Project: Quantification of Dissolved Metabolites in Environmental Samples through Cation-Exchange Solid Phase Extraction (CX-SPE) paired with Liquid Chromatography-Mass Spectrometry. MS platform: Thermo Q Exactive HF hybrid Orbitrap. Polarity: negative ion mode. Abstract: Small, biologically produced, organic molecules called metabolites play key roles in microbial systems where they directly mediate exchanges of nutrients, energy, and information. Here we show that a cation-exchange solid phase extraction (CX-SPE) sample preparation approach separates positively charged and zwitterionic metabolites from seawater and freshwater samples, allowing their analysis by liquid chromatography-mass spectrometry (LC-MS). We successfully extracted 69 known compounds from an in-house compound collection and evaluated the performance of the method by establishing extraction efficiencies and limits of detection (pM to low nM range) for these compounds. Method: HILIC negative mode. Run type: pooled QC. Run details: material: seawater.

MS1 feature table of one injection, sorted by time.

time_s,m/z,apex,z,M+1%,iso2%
278,147.056,4.3e4,-,-,-
280,76.003,3.8e4,-,-,-
281,94.997,4.4e4,-,-,-
281,87.019,3.3e4,-,-,-
282,208.934,2.1e5,-,-,-
282,61.017,1.7e5,-,-,-
282,261.097,8.7e4,-,-,-
282,313.932,3.3e4,-,-,-
283,221.155,4.4e4,-,-,-
283,226.181,3.3e4,-,-,-
284,173.957,1.0e5,-,-,-
285,210.932,9.3e4,-,-,-
285,207.050,4.0e4,-,-,-
287,286.913,7.8e4,-,-,-
287,155.946,4.1e4,-,-,-
287,419.187,3.8e4,-,-,-
288,248.054,1.2e5,-,-,-
288,272.884,4.0e4,-,-,-
288,136.948,3.9e4,-,-,-
288,243.088,3.5e4,-,-,-
288,154.061,3.4e4,-,-,-
289,229.063,7.3e4,-,-,-
289,269.104,4.4e4,-,-,-
289,302.067,4.2e4,-,-,-
289,418.188,3.7e4,-,-,-
289,241.996,3.5e4,-,-,-
289,170.101,3.3e4,-,-,-
290,134.071,1.3e5,-,-,-
292,61.001,2.0e5,-,-,-
292,122.024,9.1e4,-,-,-
292,96.044,4.3e4,-,-,-
292,160.076,3.3e4,-,-,-
293,139.032,1.2e5,-,-,-
293,312.173,4.5e4,-,-,-
293,285.271,3.4e4,-,-,-
294,164.071,5.5e4,-,-,-
294,326.188,4.2e4,-,-,-
294,632.258,3.6e4,-,-,-
294,166.018,2.4e5,-,-,-
294,134.972,4.2e4,-,-,-
295,156.996,3.4e4,-,-,-
297,179.057,1.7e5,-,-,-
297,104.024,1.2e5,-,-,-
297,178.062,9.6e4,-,-,-
297,151.062,9.4e4,-,-,-
297,112.040,8.0e4,-,-,-
297,193.073,6.9e4,-,-,-
297,192.089,6.2e4,-,-,-
297,218.105,4.9e4,-,-,-
297,178.073,3.8e4,-,-,-
297,134.054,3.7e4,-,-,-
298,109.051,8.6e4,-,-,-
298,160.070,3.4e4,-,-,-
299,235.954,2.4e5,-,-,-
299,237.090,6.9e4,-,-,-
299,131.044,5.1e4,-,-,-
299,252.101,4.8e4,-,-,-
299,183.004,4.1e4,-,-,-
299,147.019,4.0e4,-,-,-
299,131.061,3.9e4,-,-,-
300,313.932,1.0e5,-,-,-
300,199.098,5.8e4,-,-,-
301,172.051,4.1e4,-,-,-
302,167.053,1.4e5,-,-,-
302,110.939,6.6e4,-,-,-
303,108.019,2.5e5,-,-,-
303,69.008,1.8e5,-,-,-
303,155.036,9.2e4,-,-,-
303,204.089,8.8e4,-,-,-
303,120.019,8.2e4,-,-,-
303,147.031,8.2e4,-,-,-
303,174.067,8.1e4,-,-,-
303,164.065,7.7e4,-,-,-
303,230.105,7.0e4,-,-,-
303,62.013,6.9e4,-,-,-
303,115.029,6.6e4,-,-,-
303,279.085,5.8e4,-,-,-
303,146.046,5.3e4,-,-,-
303,159.031,4.6e4,-,-,-
303,125.071,4.3e4,-,-,-
303,242.105,4.2e4,-,-,-
304,61.027,7.6e4,-,-,-
304,172.142,3.8e4,-,-,-
305,160.892,6.0e4,-,-,-
305,212.132,5.4e4,-,-,-
306,241.218,5.4e4,-,-,-
307,65.997,2.2e5,-,-,-
307,141.001,1.2e5,-,-,-
307,243.100,7.7e4,-,-,-
307,212.018,6.7e4,-,-,-
307,115.076,1.9e5,-,-,-
307,215.997,5.5e4,-,-,-
307,255.100,5.5e4,-,-,-
308,214.082,2.0e5,-,-,-
308,197.043,1.4e5,-,-,-
308,419.187,5.1e4,-,-,-
308,251.105,4.8e4,-,-,-
309,211.074,7.5e4,-,-,-
310,64.000,5.9e4,-,-,-
311,251.032,1.7e5,-,-,-
